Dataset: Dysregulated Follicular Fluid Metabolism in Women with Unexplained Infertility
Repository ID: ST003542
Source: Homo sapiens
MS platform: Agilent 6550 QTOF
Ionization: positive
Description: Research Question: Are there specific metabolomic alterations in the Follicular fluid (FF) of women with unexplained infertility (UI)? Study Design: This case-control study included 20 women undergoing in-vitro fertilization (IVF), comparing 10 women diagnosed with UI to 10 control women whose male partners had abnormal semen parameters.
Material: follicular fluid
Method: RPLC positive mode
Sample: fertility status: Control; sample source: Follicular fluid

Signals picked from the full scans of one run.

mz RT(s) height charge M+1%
182.063 1188 5.3e2 - -
256.818 1188 4.4e2 - -
129.054 1188 4.0e2 - -
236.147 1188 3.4e2 - -
399.362 1188 3.1e2 - -
137.068 1190 1.3e3 - -
102.055 1190 5.1e2 - -
201.073 1190 4.9e2 - -
202.178 1190 3.4e2 - -
238.061 1190 3.4e2 - -
142.982 1190 2.9e2 - -
108.044 1191 1.2e3 - -
112.083 1191 7.7e2 - -
252.107 1191 5.2e2 - -
305.243 1191 2.9e2 - -
159.976 1191 2.4e2 - -
175.074 1192 4.2e2 - -
345.167 1192 3.9e2 - -
151.048 1192 3.4e2 - -
102.947 1193 4.8e2 - -
240.083 1193 4.4e2 - -
158.020 1193 3.7e2 - -
231.082 1193 3.6e2 - -
143.083 1193 3.1e2 - -
284.292 1194 4.7e2 - -
211.086 1194 4.4e2 - -
126.968 1194 2.9e2 - -
147.045 1195 1.1e3 - -
161.037 1195 6.6e2 - -
282.080 1195 5.9e2 - -
140.068 1195 5.8e2 - -
145.036 1195 4.9e2 - -
167.142 1195 3.7e2 - -
205.084 1196 6.8e2 - -
267.077 1196 4.2e2 - -
178.072 1196 4.0e2 - -
213.016 1196 3.5e2 - -
190.943 1196 3.4e2 - -
237.147 1197 5.2e2 - -
253.214 1197 4.6e2 - -
173.999 1197 4.1e2 - -
360.702 1197 4.1e2 - -
129.970 1197 3.7e2 - -
149.059 1201 8.4e2 - -
123.043 1201 6.2e2 - -
120.100 1201 5.6e2 - -
162.983 1201 4.3e2 - -
129.054 1201 3.6e2 - -
196.072 1201 3.3e2 - -
163.073 1202 1.1e3 - -
191.104 1202 4.9e2 - -
205.047 1202 4.0e2 - -
136.994 1202 3.6e2 - -
182.081 1203 4.2e2 - -
182.064 1204 5.2e2 - -
192.844 1204 5.0e2 - -
156.976 1204 4.5e2 - -
171.062 1204 4.5e2 - -
189.068 1204 3.4e2 - -
233.078 1204 3.4e2 - -
209.153 1204 3.4e2 - -
138.962 1204 2.6e2 - -
206.985 1205 4.0e2 - -
251.199 1205 3.9e2 - -
156.032 1205 3.7e2 - -
131.117 1205 3.6e2 - -
137.067 1206 1.2e3 - -
120.050 1206 7.3e2 - -
148.043 1206 5.3e2 - -
426.674 1206 5.1e2 - -
211.089 1206 4.6e2 - -
209.115 1206 4.3e2 - -
478.615 1206 3.3e2 - -
120.054 1207 9.4e2 - -
149.069 1207 9.0e2 - -
181.083 1207 6.2e2 - -
195.038 1207 5.3e2 - -
133.974 1207 4.9e2 - -
238.055 1207 3.9e2 - -
211.060 1207 3.4e2 - -
128.961 1207 3.1e2 - -
420.657 1207 2.8e2 - -
267.075 1207 2.8e2 - -
110.070 1208 1.5e3 - -
151.038 1208 5.7e2 - -
146.091 1208 5.4e2 - -
265.059 1208 4.7e2 - -
174.111 1208 4.2e2 - -
120.087 1210 7.1e2 - -
191.939 1210 6.3e2 - -
140.069 1210 5.0e2 - -
245.101 1210 4.4e2 - -
147.022 1210 4.1e2 - -
255.230 1210 3.7e2 - -
112.977 1210 3.6e2 - -
214.085 1210 2.5e2 - -
161.095 1212 4.4e2 - -
101.059 1213 3.9e2 - -
169.122 1213 3.1e2 - -
338.339 1214 4.1e2 - -
